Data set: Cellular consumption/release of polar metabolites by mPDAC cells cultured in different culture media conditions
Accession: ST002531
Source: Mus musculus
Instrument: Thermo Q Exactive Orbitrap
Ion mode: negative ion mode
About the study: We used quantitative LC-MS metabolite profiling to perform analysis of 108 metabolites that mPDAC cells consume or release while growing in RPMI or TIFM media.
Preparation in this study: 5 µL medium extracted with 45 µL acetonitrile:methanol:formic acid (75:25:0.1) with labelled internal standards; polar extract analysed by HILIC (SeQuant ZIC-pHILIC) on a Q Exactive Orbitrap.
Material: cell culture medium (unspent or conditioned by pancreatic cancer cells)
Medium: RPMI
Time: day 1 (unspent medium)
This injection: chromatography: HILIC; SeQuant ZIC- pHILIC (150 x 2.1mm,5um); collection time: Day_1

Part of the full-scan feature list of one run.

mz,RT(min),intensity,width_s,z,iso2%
94.981,0.15,4.0e6,24,-,-
104.000,0.27,7.7e5,13,-,-
96.970,0.27,5.1e5,13,-,-
100.986,0.32,4.3e5,10,-,-
104.000,0.44,7.5e5,5,-,-
96.970,0.50,5.1e5,23,-,-
94.981,0.56,3.9e6,5,-,-
100.986,0.62,4.6e5,9,-,-
104.000,0.84,8.4e5,24,-,-
96.970,1.09,4.6e5,12,-,-
100.986,1.09,4.5e5,21,-,-
116.929,1.21,8.2e5,7,-,-
116.929,1.27,8.1e5,11,-,-
96.970,1.27,4.6e5,12,-,-
116.929,1.47,7.9e5,5,-,-
100.986,1.47,4.5e5,18,-,-
94.981,1.49,4.1e6,50,-,-
116.929,1.57,8.1e5,6,-,-
116.929,1.69,9.7e5,10,-,-
94.981,1.71,4.3e6,19,1,-
100.986,1.71,4.5e5,59,-,-
798.641,1.81,5.6e5,25,-,-
473.286,1.83,1.2e6,14,1,-
886.714,1.83,9.5e5,19,-,-
489.281,1.83,6.0e5,14,1,-
860.706,1.83,3.3e5,17,-,-
776.636,1.83,3.2e5,19,-,-
856.676,1.83,2.9e5,15,1,-
785.646,1.83,2.2e5,12,-,-
884.698,1.85,1.4e6,19,-,-
882.683,1.85,7.7e5,19,1,-
858.691,1.85,4.8e5,19,1,-
888.729,1.85,4.8e5,20,-,-
535.286,1.85,4.1e5,14,1,-
697.299,1.87,1.0e6,13,1,-
655.428,1.87,4.6e5,12,-,-
783.686,1.87,4.0e5,17,-,-
779.655,1.89,5.6e5,17,-,-
273.129,1.89,5.5e5,13,-,-
881.679,1.89,2.5e5,19,-,-
777.639,1.91,1.0e6,20,1,-
375.315,1.91,9.5e5,15,-,-
876.673,1.91,5.1e5,25,-,-
159.536,1.91,3.9e5,7,-,-
722.606,1.91,3.6e5,16,-,-
885.709,1.91,3.4e5,20,-,-
741.614,1.91,2.7e5,14,1,-
712.585,1.91,2.7e5,12,-,-
752.644,1.91,2.6e5,14,-,-
887.724,1.91,2.2e5,16,-,-
357.304,1.93,6.5e6,17,1,4
723.603,1.93,1.8e6,13,1,13
696.575,1.93,1.3e6,14,1,-
436.249,1.93,1.3e6,15,-,-
713.583,1.93,9.0e5,15,1,-
311.298,1.93,7.4e5,15,-,-
694.575,1.93,6.8e5,15,-,-
687.585,1.93,6.6e5,13,1,-
753.649,1.93,5.7e5,21,-,-
659.553,1.93,5.3e5,13,-,-
231.168,1.93,4.0e5,14,-,-
299.311,1.93,3.7e5,19,-,-
321.177,1.93,3.5e5,12,-,-
255.192,1.93,3.0e5,9,-,-
715.616,1.93,2.6e5,13,1,-
70.818,1.93,2.4e5,19,-,-
283.266,1.95,7.8e7,16,1,2
393.281,1.95,2.6e6,20,1,34
311.171,1.95,1.5e6,16,1,-
293.182,1.95,1.4e6,13,1,-
356.283,1.95,9.6e5,14,-,-
685.551,1.95,8.5e5,16,1,-
372.278,1.95,8.0e5,17,-,-
420.300,1.95,6.8e5,17,-,-
400.310,1.95,5.6e5,14,1,-
384.315,1.95,5.2e5,15,-,-
781.671,1.95,4.0e5,17,1,-
429.198,1.95,3.8e5,23,-,-
638.140,1.95,3.4e5,15,-,-
684.555,1.95,2.5e5,14,-,-
878.688,1.95,2.3e5,19,-,-
255.235,1.97,1.6e8,19,1,1
265.150,1.97,7.9e6,13,1,4
374.248,1.97,4.4e6,15,1,-
94.981,1.97,3.4e6,5,-,-
325.187,1.97,2.2e6,16,1,-
401.294,1.97,2.0e6,16,1,-
347.283,1.97,1.9e6,17,1,11
297.155,1.97,6.0e5,15,-,-
339.203,1.97,5.3e5,17,-,-
666.542,1.97,5.1e5,16,-,-
373.280,1.97,3.8e5,17,-,-
159.539,1.97,3.8e5,19,-,-
241.219,1.97,3.1e5,17,-,-
392.268,1.97,2.9e5,22,-,-
309.177,1.97,2.9e5,15,-,-
376.318,1.97,2.8e5,14,-,-
640.406,1.97,2.4e5,14,-,-
273.631,1.97,2.3e5,12,-,-
329.272,1.99,1.1e7,19,1,3
373.263,1.99,3.1e6,19,1,-
227.203,1.99,3.0e6,19,1,-
695.572,1.99,3.0e6,15,-,-
667.539,1.99,2.0e6,16,1,-
365.249,1.99,1.5e6,20,1,37
297.296,1.99,8.5e5,17,-,-
269.250,1.99,5.9e5,20,-,-
371.283,1.99,3.9e5,12,-,-
303.235,1.99,2.9e5,12,-,-
437.252,1.99,2.8e5,15,-,-
295.280,2.01,8.1e5,14,-,-
255.197,2.01,3.0e5,10,-,-
660.556,2.01,2.2e5,13,-,-
255.224,2.03,1.0e6,19,-,-
281.251,2.03,3.1e5,21,-,-
205.161,2.05,2.7e5,20,-,-
424.027,2.06,2.4e5,7,-,-
353.052,2.12,7.0e5,12,1,-
96.970,2.14,6.7e5,54,-,-
94.981,2.18,3.5e6,12,-,-
498.293,2.20,3.9e5,16,-,-
157.125,2.22,3.7e5,12,1,-
230.999,2.24,2.8e5,9,-,-
351.036,2.38,2.3e5,9,1,-
277.020,2.38,2.3e5,9,1,-
391.288,2.40,1.4e6,14,1,4
187.009,2.44,2.2e6,10,1,4
94.981,2.46,3.7e6,18,-,-
237.126,2.48,9.0e5,52,1,-
84.010,2.50,1.2e6,38,-,-
104.000,2.50,1.1e6,26,-,-
188.953,2.50,4.3e5,7,1,58
96.970,2.52,5.1e5,13,-,-
182.047,2.52,3.1e5,10,1,-
94.981,2.58,4.2e6,6,-,-
116.929,2.60,1.3e6,37,-,-
84.010,2.60,1.2e6,6,-,-
170.998,2.64,2.3e5,89,-,-
172.959,2.66,1.1e6,37,-,-
100.986,2.72,5.0e5,13,-,-
172.993,2.74,5.0e5,12,1,6
149.002,2.74,2.8e5,15,1,-
94.981,2.86,4.2e6,27,-,-
371.062,2.86,6.6e5,16,1,-
195.907,2.88,4.1e5,46,-,-
272.885,2.90,5.3e5,46,-,-
96.970,2.94,4.2e5,8,-,-
100.986,3.02,4.7e5,39,-,-
75.009,3.04,1.6e6,4,-,-
96.970,3.06,4.2e5,27,-,-
75.009,3.12,7.9e6,5,-,-
104.000,3.24,1.5e6,50,-,-
75.009,3.28,1.9e7,5,1,1
75.009,3.32,1.8e7,9,-,-
75.009,3.36,1.8e7,7,-,-
94.981,3.38,3.5e6,8,-,-
104.000,3.40,1.5e6,5,-,-
116.929,3.40,7.3e5,14,-,-
108.997,3.42,2.2e5,23,-,-
132.924,3.42,2.2e5,74,-,-
371.062,3.52,2.6e6,7,1,4
237.126,3.52,9.3e5,13,1,-
135.972,3.52,5.5e5,14,-,-
139.065,3.52,5.2e5,6,-,-
248.975,3.52,4.0e5,31,-,-
135.046,3.52,2.4e5,5,1,-
75.009,3.54,1.4e7,13,-,-
121.042,3.54,1.3e6,6,1,-
127.062,3.54,1.3e6,5,-,-
178.052,3.56,2.9e5,8,1,-
121.030,3.58,7.5e5,7,1,-
96.970,3.58,3.8e5,13,-,-
100.986,3.60,4.6e5,12,-,-
194.057,3.60,2.4e5,8,-,-
123.903,3.62,5.7e5,11,-,-
143.917,3.64,2.5e5,22,-,-
105.937,3.66,3.9e5,10,-,-
194.870,3.66,2.3e5,11,-,-
196.868,3.66,2.2e5,12,-,-
123.903,3.72,5.4e5,16,-,-
527.018,3.72,4.1e5,16,1,14
75.009,3.74,7.6e6,11,-,-
353.052,3.74,5.1e6,15,1,4
124.992,3.78,3.2e5,5,-,-
116.929,3.82,8.4e5,16,-,-
94.981,3.85,4.3e6,17,-,-
124.992,3.85,4.9e5,7,-,-
84.010,3.89,9.0e5,60,-,-
116.929,3.89,8.0e5,10,-,-
100.986,3.95,4.3e5,7,-,-
183.068,3.97,2.1e6,13,1,-
168.068,4.09,9.7e5,13,1,-
267.093,4.11,2.4e5,14,1,-
100.986,4.17,5.5e5,12,-,-
137.037,4.17,2.7e5,11,1,-
116.929,4.31,8.2e5,12,-,-
100.986,4.33,4.6e5,17,-,-
96.970,4.41,3.8e5,11,-,-
116.929,4.61,8.0e5,16,-,-
242.015,4.61,2.7e5,15,1,-
94.981,4.63,4.6e6,6,1,-
84.010,4.63,8.6e5,7,-,-
100.986,4.69,4.7e5,13,-,-
94.981,4.71,4.5e6,10,-,-
116.929,4.77,8.1e5,8,-,-
96.970,4.87,4.1e5,40,-,-
139.065,4.89,2.5e5,15,-,-
84.010,4.97,9.3e5,23,-,-
104.000,5.01,1.5e6,58,-,-
110.977,5.01,3.1e5,12,-,-
100.987,5.07,4.4e5,8,-,-
218.105,5.19,6.0e5,19,1,-
115.071,5.19,5.6e5,13,1,-
100.986,5.19,4.6e5,28,-,-
227.135,5.19,2.8e5,17,-,-
94.981,5.21,4.9e6,22,1,-
326.127,5.21,2.4e5,19,1,-
82.955,5.31,3.5e5,16,-,-
256.921,5.35,3.2e5,13,-,-
164.073,5.45,6.5e6,16,1,-
94.981,5.45,5.2e6,23,-,-
95.981,5.45,2.3e5,164,-,-
338.040,5.47,5.3e5,20,-,-
94.051,5.61,3.2e5,4,-,-
104.000,5.63,1.4e6,50,-,-
148.072,5.67,1.3e6,7,-,-
94.051,5.75,2.1e6,13,-,-
148.072,5.75,1.6e6,11,-,-
116.929,5.75,7.8e5,41,-,-
322.039,5.75,3.2e5,18,1,9
194.907,5.77,2.7e6,151,-,-
195.907,5.77,4.0e5,152,-,-
292.142,5.79,8.8e5,25,1,2
120.047,5.79,3.1e5,14,-,-
107.054,5.81,1.4e6,16,-,-
172.959,5.81,1.3e6,95,-,-
343.075,5.81,3.3e5,31,-,-
272.885,5.85,6.8e5,151,-,-
92.035,5.87,6.3e5,14,-,-
170.998,5.91,2.2e5,143,-,-
140.049,5.93,6.6e5,16,-,-
92.035,6.03,1.6e7,6,-,-
304.055,6.07,4.8e5,12,1,7
94.981,6.09,5.9e6,35,-,-
131.092,6.09,1.6e6,7,1,-
291.998,6.09,2.2e5,12,-,-
92.035,6.11,4.7e7,11,1,-
130.088,6.15,2.9e7,15,-,-
193.064,6.17,7.2e6,7,-,-
94.981,6.17,5.9e6,12,-,-
192.067,6.17,1.6e6,8,1,-
91.032,6.17,6.6e5,19,-,-
92.032,6.17,3.6e5,7,-,-
227.034,6.17,3.4e5,5,-,-
192.061,6.17,2.6e5,6,-,-
118.032,6.17,2.5e5,17,-,-
92.035,6.21,4.7e7,12,-,-
89.025,6.21,3.4e5,18,1,-
94.039,6.23,2.2e5,19,-,-
92.033,6.25,2.4e5,11,-,-
236.955,6.31,2.6e5,35,1,-
146.967,6.33,2.4e6,10,-,-
84.010,6.33,1.3e6,17,-,-
92.035,6.39,3.2e7,8,-,-
84.010,6.39,1.4e6,5,-,-
104.000,6.39,9.8e5,16,-,-
123.990,6.39,7.6e5,20,-,-
100.986,6.39,4.7e5,76,-,-
313.933,6.39,4.3e5,29,-,-
235.955,6.41,2.8e6,31,-,-
94.981,6.49,5.9e6,6,-,-
96.970,6.49,4.2e5,48,-,-
84.010,6.51,1.5e6,14,-,-
130.088,6.53,2.3e7,6,-,-
130.088,6.61,2.7e7,5,1,-
104.000,6.61,1.0e6,10,-,-
128.036,6.65,1.2e6,5,-,-
133.053,6.67,1.4e6,5,-,-
94.981,6.71,5.9e6,6,-,-
271.064,6.71,9.0e5,15,1,1
94.981,6.75,6.5e6,18,-,-
96.970,6.75,4.1e5,10,-,-
84.010,6.79,1.6e6,14,-,-
322.011,6.83,4.2e5,17,1,10
94.981,6.87,5.9e6,12,-,-
148.045,6.91,5.4e6,15,1,4
104.000,6.93,1.5e6,26,-,-
203.084,6.95,9.6e5,18,1,-
84.010,6.97,1.5e6,10,-,-
128.036,7.03,1.9e7,13,-,-
84.010,7.09,1.6e6,11,-,-
133.048,7.09,2.5e5,20,-,-
133.053,7.13,2.2e7,14,-,-
128.031,7.17,2.9e5,17,-,-
91.004,7.19,4.5e6,8,-,-
262.096,7.21,4.5e5,17,1,-
128.036,7.23,3.4e7,14,1,-
133.053,7.23,2.7e7,8,1,1
302.003,7.23,2.0e6,32,-,-
307.020,7.23,1.6e6,32,-,-
132.050,7.23,8.1e5,19,-,-
278.126,7.23,3.3e5,13,1,-
257.080,7.23,2.9e5,17,1,-
195.907,7.25,2.9e5,78,1,-
91.004,7.27,7.7e6,10,-,-
140.987,7.39,9.2e5,30,-,-
91.004,7.43,1.0e7,8,1,1
218.965,7.45,4.6e5,14,-,-
239.061,7.45,4.5e5,8,1,5
149.048,7.45,2.2e5,8,-,-
104.000,7.49,1.3e6,22,-,-
197.105,7.49,3.2e5,19,-,-
194.907,7.53,2.1e6,78,-,-
272.885,7.53,4.9e5,77,-,-
124.992,7.53,2.5e5,8,-,-
94.981,7.67,8.0e6,13,-,-
84.010,7.69,2.3e6,28,-,-
104.000,7.69,1.6e6,18,-,-
290.039,7.69,3.1e5,17,-,-
116.072,7.71,9.9e6,12,1,-
121.089,7.71,3.0e5,12,-,-
100.986,7.73,4.2e5,13,-,-
276.111,7.77,9.4e5,14,1,3
450.077,7.77,4.1e5,13,1,6
172.959,7.79,3.7e6,24,-,-
94.981,7.81,8.9e6,14,-,-
76.971,7.81,2.4e5,11,-,-
154.949,7.85,2.8e5,32,-,-
174.956,7.85,2.5e5,33,-,-
172.959,7.87,4.1e6,12,-,-
173.959,7.87,3.9e5,31,1,-
235.955,7.89,6.3e5,36,-,-
232.926,7.89,5.3e5,31,-,-
100.986,7.89,4.5e5,10,-,-
96.970,7.89,4.2e5,18,-,-
84.010,7.96,2.2e6,18,-,-
181.102,7.98,6.4e5,11,-,-
156.079,8.00,3.2e7,5,-,-
104.000,8.00,1.8e6,46,-,-
76.971,8.00,2.6e5,9,-,-
114.057,8.02,7.4e6,13,1,-
119.074,8.02,2.9e6,13,-,-
271.143,8.06,4.7e5,12,-,-
156.085,8.06,3.9e5,7,-,-
156.072,8.08,7.8e5,7,-,-
256.005,8.08,4.4e5,20,-,-
92.035,8.12,5.3e5,18,-,-
156.061,8.12,2.2e5,19,-,-
94.981,8.14,1.1e7,26,-,-
219.075,8.14,1.4e6,20,-,-
486.224,8.14,1.1e6,13,-,-
319.152,8.14,1.0e6,14,-,-
179.057,8.14,3.6e5,11,-,-
96.978,8.14,3.1e5,86,-,-
394.213,8.14,2.9e5,21,-,-
425.126,8.14,2.7e5,19,-,-
74.024,8.14,2.6e5,13,-,-
157.086,8.14,2.3e5,15,-,-
156.079,8.16,1.4e8,15,1,1
321.152,8.16,6.8e7,14,1,2
320.156,8.16,1.5e7,14,-,-
155.076,8.16,4.4e6,14,-,-
192.056,8.16,3.1e6,18,-,-
260.053,8.16,1.6e6,21,-,-
182.076,8.16,1.2e6,18,-,-
194.053,8.16,1.0e6,18,-,-
178.061,8.16,6.2e5,19,-,-
199.085,8.16,5.6e5,12,-,-
202.085,8.16,5.3e5,15,-,-
478.238,8.16,5.2e5,12,-,-
105.039,8.16,3.0e5,15,-,-
399.129,8.16,2.9e5,21,-,-
181.079,8.16,2.5e5,20,-,-
80.289,8.16,2.3e5,13,-,-
313.166,8.18,1.4e6,16,-,-
485.228,8.18,6.2e5,11,-,-
138.068,8.18,3.8e5,14,-,-
136.053,8.18,2.5e5,8,-,-
156.074,8.20,1.5e6,11,-,-
321.138,8.20,9.4e5,14,-,-
116.929,8.20,5.6e5,128,-,-
259.057,8.20,4.9e5,20,-,-
95.981,8.20,4.7e5,53,-,-
216.046,8.20,3.1e5,24,-,-
180.068,8.22,4.3e6,14,1,-
337.154,8.22,1.3e6,15,-,-
156.068,8.22,2.8e5,11,-,-
156.100,8.22,2.2e5,15,-,-
342.122,8.24,4.1e5,15,-,-
156.087,8.24,3.0e5,17,-,-
270.092,8.28,2.8e5,12,-,-
236.006,8.30,2.2e5,27,-,-
94.981,8.32,1.1e7,5,-,-
238.004,8.32,2.2e5,30,-,-
227.080,8.34,3.2e5,11,-,-
338.032,8.36,1.1e6,14,1,7
337.036,8.36,2.5e5,17,-,-
76.971,8.42,3.0e5,20,-,-
194.907,8.44,1.3e6,36,-,-
170.998,8.44,3.8e5,82,1,-
